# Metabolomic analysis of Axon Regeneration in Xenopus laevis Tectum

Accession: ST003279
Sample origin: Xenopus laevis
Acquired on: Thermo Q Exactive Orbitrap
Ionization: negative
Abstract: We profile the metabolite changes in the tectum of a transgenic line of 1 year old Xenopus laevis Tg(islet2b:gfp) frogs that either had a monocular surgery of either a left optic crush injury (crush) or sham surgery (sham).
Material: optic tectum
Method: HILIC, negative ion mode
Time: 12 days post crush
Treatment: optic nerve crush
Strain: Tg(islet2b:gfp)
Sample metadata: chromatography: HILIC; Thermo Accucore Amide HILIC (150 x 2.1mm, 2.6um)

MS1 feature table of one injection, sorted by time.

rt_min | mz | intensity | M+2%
2.65 | 125.8992 | 5.3e3 | -
2.65 | 270.0654 | 5.2e3 | -
2.65 | 128.8771 | 5.1e3 | -
2.65 | 158.0716 | 4.9e3 | -
2.66 | 194.9881 | 2.6e4 | -
2.72 | 148.9516 | 1.9e4 | -
2.73 | 113.9879 | 1.1e5 | -
2.73 | 136.8611 | 1.1e5 | -
2.73 | 180.9726 | 1.0e5 | -
2.73 | 189.9312 | 9.8e4 | -
2.73 | 172.8673 | 9.5e4 | -
2.73 | 176.8168 | 9.1e4 | -
2.73 | 381.1606 | 9.0e4 | 27
2.73 | 386.0752 | 8.5e4 | -
2.73 | 191.0000 | 8.4e4 | -
2.73 | 328.1283 | 8.3e4 | -
2.73 | 84.9500 | 8.3e4 | -
2.73 | 255.8224 | 7.6e4 | -
2.73 | 300.0970 | 7.4e4 | -
2.73 | 257.8195 | 7.3e4 | -
2.73 | 137.0083 | 6.0e4 | -
2.73 | 123.9011 | 6.0e4 | -
2.73 | 138.8593 | 5.7e4 | -
2.73 | 231.9317 | 5.6e4 | -
2.73 | 105.9593 | 5.6e4 | -
2.73 | 181.0362 | 5.3e4 | -
2.73 | 391.1894 | 5.2e4 | -
2.73 | 314.1128 | 4.9e4 | -
2.73 | 248.9607 | 4.8e4 | -
2.73 | 129.9749 | 4.8e4 | -
2.73 | 136.9089 | 4.7e4 | -
2.73 | 206.0126 | 4.7e4 | -
2.73 | 214.8798 | 4.2e4 | -
2.73 | 157.8718 | 4.2e4 | -
2.73 | 235.9261 | 4.2e4 | -
2.73 | 191.8547 | 4.0e4 | -
2.73 | 138.0047 | 3.9e4 | -
2.73 | 336.0781 | 3.9e4 | -
2.73 | 209.8335 | 3.7e4 | -
2.73 | 232.1092 | 3.6e4 | -
2.73 | 118.0136 | 3.5e4 | -
2.73 | 197.8895 | 3.4e4 | -
2.73 | 126.8801 | 3.4e4 | -
2.73 | 188.9327 | 3.4e4 | -
2.73 | 252.0144 | 3.2e4 | -
2.73 | 102.9557 | 3.2e4 | -
2.73 | 260.1408 | 3.2e4 | -
2.73 | 345.1837 | 3.1e4 | -
2.73 | 258.9163 | 3.1e4 | -
2.73 | 277.1310 | 3.0e4 | -
2.73 | 254.0124 | 2.8e4 | -
2.73 | 246.1250 | 2.7e4 | -
2.73 | 180.8119 | 2.6e4 | -
2.73 | 263.1154 | 2.6e4 | -
2.73 | 179.9023 | 2.6e4 | -
2.73 | 204.7913 | 2.6e4 | -
2.73 | 249.0996 | 2.5e4 | -
2.73 | 171.0073 | 2.5e4 | -
2.73 | 91.0041 | 2.5e4 | -
2.73 | 321.1032 | 2.4e4 | -
2.73 | 206.7890 | 2.4e4 | -
2.73 | 325.1849 | 2.4e4 | -
2.73 | 287.0785 | 2.3e4 | -
2.73 | 125.8993 | 2.3e4 | -
2.73 | 185.8652 | 2.2e4 | -
2.73 | 125.8982 | 2.2e4 | -
2.73 | 163.8388 | 2.2e4 | -
2.73 | 311.1692 | 2.2e4 | -
2.73 | 222.0802 | 2.1e4 | -
2.73 | 196.9466 | 2.1e4 | -
2.73 | 157.8704 | 2.1e4 | -
2.73 | 245.9475 | 2.0e4 | -
2.73 | 336.8593 | 2.0e4 | -
2.73 | 594.3225 | 2.0e4 | -
2.73 | 231.0710 | 2.0e4 | -
2.73 | 215.1381 | 2.0e4 | -
2.73 | 316.9484 | 1.9e4 | -
2.73 | 208.7863 | 1.9e4 | -
2.73 | 236.0959 | 1.9e4 | 33
2.73 | 142.8958 | 1.8e4 | -
2.73 | 265.1483 | 1.7e4 | -
2.73 | 368.0843 | 1.7e4 | -
2.73 | 89.0232 | 1.7e4 | -
2.73 | 259.8166 | 1.7e4 | -
2.73 | 124.9541 | 1.6e4 | -
2.73 | 159.8688 | 1.6e4 | -
2.73 | 215.8683 | 1.5e4 | -
2.73 | 203.7987 | 1.5e4 | -
2.73 | 236.0808 | 1.4e4 | -
2.73 | 194.9239 | 1.4e4 | -
2.73 | 117.0183 | 1.4e4 | -
2.73 | 216.8769 | 1.3e4 | -
2.73 | 105.0182 | 1.3e4 | -
2.73 | 249.9424 | 1.3e4 | -
2.73 | 384.9363 | 1.2e4 | -
2.73 | 218.8170 | 1.2e4 | -
2.73 | 209.0614 | 1.2e4 | -
2.73 | 220.8140 | 1.2e4 | -
2.73 | 162.9022 | 1.2e4 | -
2.73 | 219.0907 | 1.1e4 | -
2.73 | 78.9177 | 1.1e4 | -
2.73 | 332.1234 | 1.1e4 | -
2.73 | 141.8672 | 1.1e4 | -
2.73 | 121.0033 | 1.1e4 | -
2.73 | 248.8872 | 1.1e4 | -
2.73 | 225.8972 | 1.0e4 | -
2.73 | 191.9293 | 1.0e4 | -
2.73 | 126.9040 | 9.7e3 | -
2.73 | 222.8296 | 9.6e3 | -
2.73 | 270.0655 | 8.9e3 | -
2.73 | 339.2002 | 8.9e3 | -
2.73 | 298.0968 | 8.8e3 | -
2.73 | 112.9812 | 8.5e3 | -
2.73 | 224.8268 | 8.4e3 | -
2.73 | 309.0669 | 8.0e3 | -
2.73 | 436.0720 | 7.4e3 | -
2.73 | 252.1089 | 6.6e3 | -
2.73 | 174.0878 | 6.5e3 | -
2.73 | 408.1796 | 6.5e3 | -
2.73 | 162.8348 | 5.7e3 | -
2.73 | 275.8244 | 5.7e3 | -
2.73 | 121.0104 | 5.6e3 | -
2.73 | 222.8112 | 5.5e3 | -
2.73 | 173.0827 | 5.3e3 | -
2.73 | 112.9523 | 5.0e3 | -
2.73 | 87.7175 | 4.9e3 | -
2.77 | 68.9944 | 5.9e4 | -
2.79 | 148.9517 | 2.0e4 | -
2.80 | 84.9894 | 1.2e4 | -
2.80 | 224.9826 | 1.0e4 | -
2.84 | 162.8382 | 7.2e4 | -
2.84 | 132.8668 | 5.3e4 | -
2.84 | 187.8604 | 2.7e4 | -
2.84 | 181.0360 | 7.5e3 | -
2.84 | 134.0462 | 5.9e3 | -
2.84 | 298.9431 | 5.0e3 | -
2.93 | 136.8611 | 9.2e4 | -
2.93 | 189.9312 | 9.1e4 | -
2.93 | 178.8149 | 9.0e4 | -
2.93 | 314.1128 | 7.4e4 | -
2.93 | 158.8460 | 7.3e4 | -
2.93 | 231.9317 | 7.0e4 | -
2.93 | 181.0362 | 7.0e4 | -
2.93 | 336.0782 | 6.7e4 | -
2.93 | 206.0126 | 6.7e4 | -
2.93 | 172.8673 | 6.2e4 | -
2.93 | 134.0464 | 6.1e4 | -
2.93 | 182.8962 | 5.9e4 | -
2.93 | 138.8593 | 5.7e4 | -
2.93 | 352.0730 | 5.7e4 | -
2.93 | 191.8547 | 4.8e4 | -
2.93 | 136.9090 | 4.2e4 | -
2.93 | 252.0145 | 4.0e4 | -
2.93 | 166.8326 | 4.0e4 | -
2.93 | 321.1030 | 3.8e4 | -
2.93 | 277.1308 | 3.3e4 | -
2.93 | 287.0782 | 3.1e4 | -
2.93 | 188.9328 | 3.0e4 | -
2.93 | 182.9880 | 2.8e4 | -
2.93 | 179.9023 | 2.5e4 | -
2.93 | 263.1153 | 2.4e4 | -
2.93 | 197.8895 | 2.4e4 | -
2.93 | 218.1030 | 2.3e4 | -
2.93 | 258.9162 | 2.3e4 | -
2.93 | 129.9749 | 2.2e4 | -
2.93 | 114.0164 | 2.1e4 | -
2.93 | 245.9475 | 1.9e4 | -
2.93 | 117.0183 | 1.9e4 | -
2.93 | 121.0033 | 1.8e4 | -
2.93 | 207.9184 | 1.6e4 | -
2.93 | 169.8736 | 1.4e4 | -
2.93 | 142.8958 | 1.4e4 | -
2.93 | 249.9423 | 1.1e4 | -
2.93 | 226.9783 | 1.1e4 | -
2.93 | 238.8583 | 9.0e3 | -
2.93 | 248.8872 | 8.8e3 | -
2.93 | 129.0547 | 7.6e3 | -
2.93 | 789.4502 | 6.9e3 | -
2.93 | 217.8654 | 6.7e3 | -
2.93 | 131.0341 | 5.3e3 | -
2.94 | 235.9261 | 5.6e4 | -
2.94 | 211.0648 | 4.3e4 | -
2.94 | 194.9881 | 3.9e4 | -
2.94 | 219.0905 | 2.2e4 | -
2.94 | 118.0135 | 1.7e4 | -
2.94 | 236.0807 | 1.3e4 | -
2.94 | 131.0353 | 1.2e4 | -
2.94 | 252.1089 | 1.2e4 | -
2.94 | 215.8684 | 9.4e3 | -
2.94 | 225.8972 | 9.3e3 | -
2.96 | 84.9500 | 1.0e5 | -
2.96 | 107.9927 | 2.7e4 | -
2.96 | 172.1112 | 2.0e4 | -
2.96 | 172.0624 | 1.4e4 | -
2.96 | 172.0644 | 1.4e4 | -
2.96 | 102.9557 | 1.3e4 | -
2.96 | 197.8022 | 1.2e4 | -
2.96 | 89.0232 | 1.1e4 | -
2.96 | 197.8003 | 9.4e3 | -
2.96 | 88.0028 | 8.8e3 | -
